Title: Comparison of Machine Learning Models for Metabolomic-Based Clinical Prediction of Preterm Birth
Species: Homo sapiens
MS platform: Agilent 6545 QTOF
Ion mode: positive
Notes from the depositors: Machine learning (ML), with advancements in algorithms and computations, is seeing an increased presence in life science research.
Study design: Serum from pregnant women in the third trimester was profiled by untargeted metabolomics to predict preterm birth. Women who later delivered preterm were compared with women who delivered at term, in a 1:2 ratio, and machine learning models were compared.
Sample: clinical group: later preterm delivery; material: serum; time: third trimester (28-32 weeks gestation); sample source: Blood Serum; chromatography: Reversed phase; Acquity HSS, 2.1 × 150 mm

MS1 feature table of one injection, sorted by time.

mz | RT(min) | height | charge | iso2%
209.128 | 3.59 | 3.4e3 | - | -
410.227 | 3.59 | 2.4e3 | 1 | -
320.165 | 3.59 | 7.8e2 | - | -
418.227 | 3.60 | 3.8e3 | 1 | -
245.099 | 3.60 | 2.2e3 | - | -
243.119 | 3.60 | 1.1e3 | - | -
128.106 | 3.60 | 8.5e2 | - | -
148.112 | 3.60 | 7.5e2 | - | -
224.591 | 3.60 | 5.9e2 | - | -
211.057 | 3.60 | 1.9e3 | - | -
543.282 | 3.60 | 1.6e3 | 1 | -
200.128 | 3.60 | 8.1e2 | - | -
132.102 | 3.61 | 3.0e3 | - | -
158.118 | 3.61 | 2.6e3 | - | -
184.169 | 3.61 | 2.4e3 | 1 | -
225.073 | 3.61 | 2.3e3 | - | -
180.100 | 3.61 | 1.8e3 | - | -
168.100 | 3.61 | 1.5e3 | - | -
199.058 | 3.61 | 1.4e3 | - | -
216.055 | 3.61 | 8.5e2 | - | -
106.041 | 3.61 | 8.1e2 | - | -
180.063 | 3.61 | 6.3e2 | - | -
219.110 | 3.62 | 3.6e3 | 1 | -
259.151 | 3.62 | 1.3e3 | - | -
221.078 | 3.62 | 3.0e3 | - | -
275.136 | 3.62 | 1.6e3 | 1 | -
182.081 | 3.62 | 1.4e3 | - | -
197.084 | 3.62 | 1.1e3 | - | -
374.203 | 3.62 | 7.9e2 | - | -
529.287 | 3.62 | 5.2e2 | - | -
478.251 | 3.63 | 2.9e3 | - | -
515.282 | 3.63 | 8.9e2 | - | -
194.078 | 3.63 | 7.1e2 | - | -
189.123 | 3.63 | 2.8e3 | - | -
228.134 | 3.63 | 9.4e2 | - | -
175.084 | 3.63 | 6.4e2 | - | -
437.224 | 3.64 | 1.2e3 | - | -
316.211 | 3.64 | 6.5e2 | - | -
556.309 | 3.64 | 5.9e2 | - | -
215.089 | 3.64 | 2.8e3 | - | -
467.176 | 3.64 | 8.2e2 | - | -
117.549 | 3.66 | 1.4e3 | - | -
185.104 | 3.66 | 7.9e2 | - | -
161.058 | 3.66 | 5.7e2 | - | -
249.157 | 3.67 | 2.8e3 | 1 | -
97.036 | 3.67 | 2.8e3 | - | -
198.083 | 3.67 | 2.7e3 | 2 | -
227.175 | 3.67 | 2.0e3 | - | -
171.099 | 3.67 | 1.8e3 | - | -
198.044 | 3.67 | 1.8e3 | - | -
357.210 | 3.67 | 6.9e2 | - | -
441.162 | 3.67 | 6.0e2 | - | -
96.081 | 3.67 | 5.2e2 | - | -
102.091 | 3.67 | 3.6e3 | - | -
234.110 | 3.67 | 2.5e3 | 1 | -
413.214 | 3.67 | 2.2e3 | 1 | -
349.092 | 3.67 | 9.6e2 | - | -
272.185 | 3.69 | 1.2e3 | - | -
303.140 | 3.69 | 1.9e3 | - | -
344.157 | 3.69 | 1.6e3 | - | -
184.097 | 3.69 | 1.3e3 | - | -
531.313 | 3.69 | 1.1e3 | 1 | -
172.097 | 3.69 | 9.3e2 | - | -
282.844 | 3.69 | 7.4e2 | - | -
158.096 | 3.70 | 8.2e2 | - | -
223.142 | 3.70 | 6.7e2 | - | -
107.966 | 3.70 | 6.4e2 | - | -
283.174 | 3.71 | 8.8e2 | - | -
524.196 | 3.71 | 7.3e2 | - | -
238.105 | 3.72 | 1.2e3 | - | -
112.075 | 3.72 | 7.4e2 | - | -
300.202 | 3.72 | 6.8e2 | - | -
245.045 | 3.72 | 3.9e3 | 1 | -
287.160 | 3.72 | 2.6e3 | 2 | -
161.064 | 3.72 | 8.8e2 | - | -
182.076 | 3.72 | 5.6e2 | - | -
225.043 | 3.73 | 3.4e3 | 1 | -
122.044 | 3.73 | 3.2e3 | - | -
131.049 | 3.73 | 2.9e3 | - | -
136.046 | 3.73 | 1.6e3 | - | -
110.536 | 3.73 | 1.5e3 | - | -
142.054 | 3.73 | 1.4e3 | - | -
130.030 | 3.73 | 1.2e3 | - | -
102.032 | 3.73 | 1.2e3 | - | -
206.088 | 3.73 | 9.2e2 | - | -
297.093 | 3.73 | 8.0e2 | - | -
109.516 | 3.73 | 6.3e2 | - | -
156.138 | 3.73 | 5.8e2 | - | -
521.295 | 3.73 | 5.6e2 | - | -
230.106 | 3.73 | 5.4e2 | - | -
81.017 | 3.73 | 2.2e3 | - | -
180.578 | 3.73 | 1.3e3 | - | -
249.070 | 3.73 | 1.3e3 | - | -
335.156 | 3.73 | 1.3e3 | - | -
160.064 | 3.73 | 1.1e3 | - | -
256.060 | 3.73 | 8.2e2 | - | -
242.033 | 3.73 | 6.4e2 | - | -
205.104 | 3.73 | 6.2e2 | - | -
333.177 | 3.73 | 6.0e2 | - | -
99.080 | 3.73 | 6.0e2 | - | -
114.055 | 3.73 | 5.7e2 | - | -
169.086 | 3.74 | 1.2e3 | - | -
365.176 | 3.74 | 1.0e3 | - | -
127.041 | 3.74 | 8.2e2 | - | -
90.022 | 3.74 | 5.7e2 | - | -
272.119 | 3.74 | 5.6e2 | - | -
653.361 | 3.74 | 1.2e3 | 1 | -
151.076 | 3.74 | 8.1e2 | - | -
133.539 | 3.74 | 7.2e2 | - | -
142.544 | 3.74 | 6.2e2 | - | -
243.054 | 3.74 | 5.4e2 | - | -
273.129 | 3.75 | 6.0e2 | - | -
291.131 | 3.75 | 6.0e2 | - | -
252.134 | 3.76 | 2.2e3 | - | -
352.222 | 3.76 | 8.6e2 | - | -
245.099 | 3.77 | 2.2e3 | - | -
330.178 | 3.77 | 2.6e3 | 1 | -
159.112 | 3.77 | 1.8e3 | - | -
239.138 | 3.77 | 1.1e3 | - | -
319.135 | 3.78 | 2.8e3 | 1 | -
140.107 | 3.78 | 2.4e3 | - | -
207.063 | 3.78 | 1.1e3 | - | -
237.109 | 3.78 | 8.5e2 | - | -
185.079 | 3.79 | 2.6e3 | - | -
122.053 | 3.79 | 1.1e3 | - | -
388.182 | 3.80 | 1.4e3 | 1 | -
168.101 | 3.80 | 1.3e3 | - | -
236.089 | 3.80 | 6.3e2 | - | -
125.107 | 3.81 | 1.8e3 | - | -
195.062 | 3.81 | 8.0e2 | - | -
251.088 | 3.81 | 6.1e2 | - | -
221.078 | 3.81 | 3.8e3 | 1 | -
144.102 | 3.81 | 2.8e3 | - | -
431.232 | 3.81 | 1.6e3 | 1 | -
193.083 | 3.81 | 1.2e3 | - | -
617.313 | 3.81 | 9.4e2 | - | -
344.157 | 3.81 | 9.2e2 | - | -
556.309 | 3.81 | 8.6e2 | - | -
283.114 | 3.81 | 8.2e2 | - | -
410.227 | 3.81 | 7.6e2 | - | -
432.209 | 3.82 | 1.0e3 | - | -
205.084 | 3.82 | 7.9e2 | - | -
293.099 | 3.82 | 6.3e2 | - | -
102.091 | 3.82 | 2.3e3 | - | -
158.154 | 3.82 | 2.0e3 | - | -
174.058 | 3.82 | 1.3e3 | - | -
197.128 | 3.82 | 8.7e2 | - | -
272.122 | 3.82 | 8.1e2 | - | -
177.052 | 3.82 | 6.7e2 | - | -
142.032 | 3.82 | 5.4e2 | - | -
229.104 | 3.83 | 3.7e3 | 1 | -
295.128 | 3.83 | 1.5e3 | - | -
464.235 | 3.83 | 8.9e2 | 2 | -
484.260 | 3.83 | 8.2e2 | - | -
197.078 | 3.83 | 3.2e3 | - | -
546.296 | 3.83 | 1.6e3 | - | -
182.034 | 3.83 | 1.4e3 | - | -
315.147 | 3.83 | 1.1e3 | 3 | -
243.120 | 3.84 | 2.6e3 | 1 | -
169.133 | 3.84 | 1.1e3 | - | -
160.052 | 3.84 | 1.1e3 | - | -
111.080 | 3.84 | 5.4e2 | - | -
188.070 | 3.84 | 2.6e3 | - | -
505.300 | 3.85 | 2.4e3 | - | -
291.131 | 3.85 | 9.2e2 | - | -
290.158 | 3.85 | 8.9e2 | - | -
307.127 | 3.85 | 8.7e2 | - | -
243.083 | 3.85 | 7.9e2 | - | -
269.098 | 3.85 | 5.6e2 | - | -
361.172 | 3.85 | 1.0e3 | - | -
294.132 | 3.85 | 8.2e2 | - | -
483.256 | 3.86 | 3.1e3 | - | -
225.073 | 3.86 | 2.2e3 | - | -
490.250 | 3.86 | 9.0e2 | - | -
295.078 | 3.86 | 7.0e2 | - | -
168.019 | 3.86 | 6.2e2 | - | -
215.089 | 3.87 | 1.3e3 | - | -
360.188 | 3.87 | 6.0e2 | - | -
524.282 | 3.87 | 8.8e2 | 1 | -
506.303 | 3.87 | 6.4e2 | - | -
101.949 | 3.88 | 1.1e3 | - | -
408.247 | 3.88 | 5.2e2 | - | -
171.065 | 3.88 | 7.7e2 | - | -
123.116 | 3.88 | 7.1e2 | - | -
224.163 | 3.89 | 1.2e3 | - | -
281.133 | 3.89 | 6.3e2 | - | -
242.174 | 3.89 | 3.6e3 | 1 | -
299.145 | 3.89 | 1.2e3 | - | -
250.083 | 3.89 | 7.8e2 | - | -
256.024 | 3.89 | 7.4e2 | - | -
191.044 | 3.89 | 5.2e2 | - | -
224.096 | 3.89 | 5.1e2 | - | -
193.047 | 3.90 | 2.8e3 | - | -
138.091 | 3.90 | 1.5e3 | - | -
330.178 | 3.90 | 1.8e3 | 1 | -
151.074 | 3.90 | 5.3e2 | - | -
233.126 | 3.91 | 2.7e3 | - | -
529.293 | 3.91 | 1.7e3 | - | -
104.536 | 3.91 | 7.5e2 | - | -
258.206 | 3.92 | 7.2e2 | - | -
280.123 | 3.92 | 6.7e2 | - | -
208.094 | 3.92 | 1.5e3 | - | -
179.128 | 3.92 | 6.6e2 | - | -
437.224 | 3.92 | 5.9e2 | - | -
144.102 | 3.93 | 3.6e3 | - | -
214.007 | 3.93 | 2.6e3 | - | -
125.107 | 3.93 | 1.8e3 | - | -
88.039 | 3.93 | 1.1e3 | - | -
146.057 | 3.93 | 7.3e2 | - | -
301.125 | 3.93 | 5.2e2 | - | -
352.221 | 3.93 | 5.2e2 | - | -
147.041 | 3.93 | 1.8e3 | - | -
213.072 | 3.93 | 5.1e2 | - | -
289.125 | 3.94 | 2.7e3 | - | -
122.097 | 3.94 | 2.6e3 | - | -
338.192 | 3.94 | 1.2e3 | - | -
191.029 | 3.94 | 5.5e2 | - | -
194.117 | 3.94 | 2.1e3 | - | -
445.229 | 3.94 | 2.1e3 | - | -
521.295 | 3.94 | 1.4e3 | 1 | -
225.159 | 3.94 | 1.2e3 | - | -
446.226 | 3.94 | 8.6e2 | - | -
404.214 | 3.95 | 3.4e3 | - | -
178.084 | 3.95 | 1.9e3 | - | -
125.541 | 3.95 | 9.9e2 | - | -
327.200 | 3.95 | 6.5e2 | - | -
247.078 | 3.95 | 6.0e2 | - | -
239.126 | 3.95 | 3.4e3 | - | -
255.169 | 3.95 | 1.8e3 | - | -
176.068 | 3.95 | 1.7e3 | - | -
265.154 | 3.95 | 1.3e3 | - | -
344.227 | 3.95 | 1.2e3 | - | -
256.116 | 3.95 | 8.5e2 | - | -
409.202 | 3.95 | 8.4e2 | - | -
488.271 | 3.95 | 8.3e2 | - | -
124.076 | 3.95 | 7.8e2 | - | -
182.115 | 3.95 | 6.1e2 | - | -
101.021 | 3.95 | 5.3e2 | - | -
192.063 | 3.96 | 3.2e3 | 1 | -
345.177 | 3.96 | 1.9e3 | 1 | -
202.048 | 3.96 | 1.5e3 | - | -
263.074 | 3.96 | 1.2e3 | - | -
170.081 | 3.97 | 8.0e2 | - | -
303.131 | 3.97 | 6.1e2 | - | -
211.058 | 3.97 | 5.2e2 | - | -
269.185 | 3.97 | 5.8e2 | - | -
499.251 | 3.98 | 1.6e3 | 1 | -
478.251 | 3.98 | 1.6e3 | 1 | -
183.063 | 3.98 | 8.1e2 | - | -
589.319 | 3.98 | 3.1e3 | 1 | -
654.346 | 3.98 | 2.2e3 | 1 | -
183.100 | 3.98 | 1.1e3 | - | -
631.329 | 3.98 | 5.8e2 | - | -
144.081 | 3.99 | 3.5e3 | 1 | -
543.278 | 3.99 | 1.9e3 | 1 | -
686.371 | 3.99 | 6.6e2 | - | -
388.219 | 3.99 | 2.9e3 | 1 | -
386.203 | 3.99 | 2.5e3 | 1 | -
158.048 | 3.99 | 1.4e3 | - | -
764.429 | 3.99 | 1.2e3 | - | -
137.535 | 3.99 | 1.0e3 | - | -
501.266 | 3.99 | 9.6e2 | - | -
444.245 | 3.99 | 7.1e2 | - | -
548.292 | 3.99 | 6.4e2 | - | -
471.256 | 3.99 | 5.2e2 | - | -
559.308 | 4.00 | 2.6e3 | 1 | -
151.073 | 4.00 | 2.5e3 | - | -
189.013 | 4.00 | 1.2e3 | - | -
839.450 | 4.00 | 8.1e2 | 1 | -
427.230 | 4.00 | 7.3e2 | - | -
215.023 | 4.00 | 5.6e2 | - | -
601.319 | 4.00 | 7.5e2 | - | -
728.382 | 4.01 | 1.3e3 | 1 | -
147.031 | 4.01 | 9.8e2 | - | -
557.293 | 4.01 | 8.9e2 | - | -
113.096 | 4.01 | 7.9e2 | - | -
603.334 | 4.01 | 6.7e2 | - | -
179.068 | 4.01 | 2.4e3 | - | -
363.161 | 4.01 | 1.5e3 | - | -
245.185 | 4.01 | 1.2e3 | - | -
305.147 | 4.01 | 1.1e3 | - | -
192.099 | 4.01 | 1.0e3 | - | -
199.058 | 4.01 | 9.9e2 | - | -
301.151 | 4.01 | 8.0e2 | - | -
700.387 | 4.02 | 2.9e3 | 1 | -
390.247 | 4.02 | 2.1e3 | 1 | -
208.094 | 4.02 | 1.2e3 | - | -
290.159 | 4.02 | 1.2e3 | - | -
667.377 | 4.02 | 1.0e3 | - | -
612.334 | 4.02 | 8.7e2 | 1 | -
402.198 | 4.02 | 5.5e2 | - | -
255.119 | 4.03 | 1.2e3 | - | -
307.162 | 4.03 | 7.6e2 | - | -
287.144 | 4.03 | 6.5e2 | - | -
317.154 | 4.03 | 6.6e2 | - | -
176.105 | 4.03 | 6.0e2 | - | -
253.162 | 4.03 | 5.4e2 | - | -
204.099 | 4.04 | 7.0e2 | - | -
196.058 | 4.04 | 2.1e3 | - | -
180.100 | 4.04 | 1.8e3 | - | -
270.190 | 4.04 | 5.4e2 | - | -
167.068 | 4.05 | 2.1e3 | - | -
213.073 | 4.06 | 1.1e3 | - | -
190.084 | 4.06 | 8.1e2 | - | -
463.290 | 4.07 | 1.0e3 | - | -
260.185 | 4.07 | 7.8e2 | - | -
155.107 | 4.07 | 5.3e2 | - | -
100.076 | 4.08 | 2.3e3 | - | -
293.184 | 4.08 | 1.6e3 | 1 | -
524.282 | 4.08 | 1.9e3 | 1 | -
211.058 | 4.08 | 6.0e2 | - | -
617.371 | 4.08 | 5.7e2 | - | -
331.134 | 4.08 | 5.1e2 | - | -
169.084 | 4.09 | 7.4e2 | - | -
95.086 | 4.09 | 6.4e2 | - | -
97.065 | 4.09 | 6.0e2 | - | -
128.106 | 4.09 | 5.9e2 | - | -
202.596 | 4.09 | 5.8e2 | - | -
243.120 | 4.09 | 3.1e3 | 1 | -
275.079 | 4.09 | 1.9e3 | - | -
753.448 | 4.09 | 6.6e2 | - | -
327.661 | 4.09 | 5.9e2 | 2 | -
519.315 | 4.09 | 5.3e2 | - | -
115.040 | 4.10 | 1.5e3 | - | -
308.688 | 4.10 | 9.6e2 | 2 | -
361.182 | 4.10 | 6.6e2 | - | -
259.114 | 4.10 | 2.5e3 | - | -
594.324 | 4.10 | 2.4e3 | 1 | -
441.246 | 4.10 | 2.0e3 | - | -
616.368 | 4.10 | 1.5e3 | - | -
316.686 | 4.10 | 9.9e2 | - | -
191.127 | 4.10 | 6.1e2 | - | -
295.078 | 4.10 | 5.8e2 | - | -
640.360 | 4.11 | 2.8e3 | 1 | -
632.364 | 4.11 | 1.1e3 | 1 | -
398.203 | 4.11 | 8.5e2 | - | -
227.125 | 4.11 | 6.2e2 | - | -
317.206 | 4.12 | 3.5e3 | 1 | -
255.083 | 4.12 | 2.0e3 | - | -
654.346 | 4.12 | 2.0e3 | - | -
289.125 | 4.12 | 1.3e3 | - | -
289.151 | 4.12 | 1.3e3 | - | -
211.143 | 4.12 | 9.3e2 | - | -
336.158 | 4.12 | 5.2e2 | - | -
335.658 | 4.13 | 8.6e2 | 2 | -
472.241 | 4.13 | 6.6e2 | - | -
336.666 | 4.13 | 5.4e2 | - | -
264.125 | 4.13 | 5.4e2 | - | -
116.107 | 4.13 | 9.8e2 | - | -
129.090 | 4.14 | 7.6e2 | - | -
202.084 | 4.14 | 2.9e3 | - | -
186.068 | 4.14 | 2.2e3 | - | -
188.066 | 4.14 | 8.9e2 | - | -
251.124 | 4.14 | 5.7e2 | - | -
163.073 | 4.15 | 2.7e3 | - | -
307.161 | 4.15 | 6.7e2 | - | -
371.226 | 4.15 | 6.5e2 | - | -
241.104 | 4.15 | 3.7e3 | 1 | -
141.091 | 4.15 | 9.1e2 | - | -
126.091 | 4.15 | 6.2e2 | - | -
205.090 | 4.15 | 5.3e2 | - | -
201.110 | 4.16 | 1.5e3 | - | -
391.200 | 4.16 | 9.7e2 | - | -
189.050 | 4.16 | 7.0e2 | - | -
453.229 | 4.16 | 6.3e2 | - | -
221.128 | 4.16 | 1.2e3 | - | -
271.114 | 4.16 | 1.0e3 | - | -
202.596 | 4.16 | 9.0e2 | - | -
322.211 | 4.16 | 5.2e2 | - | -
265.119 | 4.17 | 2.5e3 | 1 | -
263.138 | 4.17 | 1.3e3 | - | -
305.147 | 4.17 | 5.6e2 | - | -
152.036 | 4.17 | 5.5e2 | - | -
254.174 | 4.17 | 5.2e2 | - | -
287.100 | 4.18 | 3.6e3 | 1 | -
213.073 | 4.18 | 2.5e3 | - | -
753.449 | 4.18 | 2.5e3 | 1 | -
253.154 | 4.18 | 7.9e2 | - | -
446.226 | 4.18 | 5.4e2 | - | -
200.164 | 4.18 | 1.3e3 | - | -
105.033 | 4.19 | 2.0e3 | - | -
509.272 | 4.19 | 1.0e3 | 1 | -
654.352 | 4.19 | 8.7e2 | - | -
263.052 | 4.19 | 7.7e2 | - | -
550.259 | 4.19 | 7.5e2 | 2 | -
165.052 | 4.19 | 6.8e2 | - | -
333.149 | 4.19 | 2.0e3 | - | -
114.128 | 4.19 | 1.7e3 | - | -
180.065 | 4.19 | 1.4e3 | - | -
202.047 | 4.19 | 8.8e2 | - | -
275.138 | 4.19 | 8.0e2 | - | -
224.029 | 4.19 | 5.5e2 | - | -
372.497 | 4.20 | 6.8e2 | 3 | -
345.178 | 4.20 | 1.4e3 | - | -
197.115 | 4.20 | 1.3e3 | - | -
291.167 | 4.21 | 1.8e3 | - | -
248.125 | 4.21 | 5.4e2 | - | -
294.085 | 4.21 | 1.5e3 | - | -
193.143 | 4.22 | 3.0e3 | - | -
116.550 | 4.22 | 8.7e2 | - | -
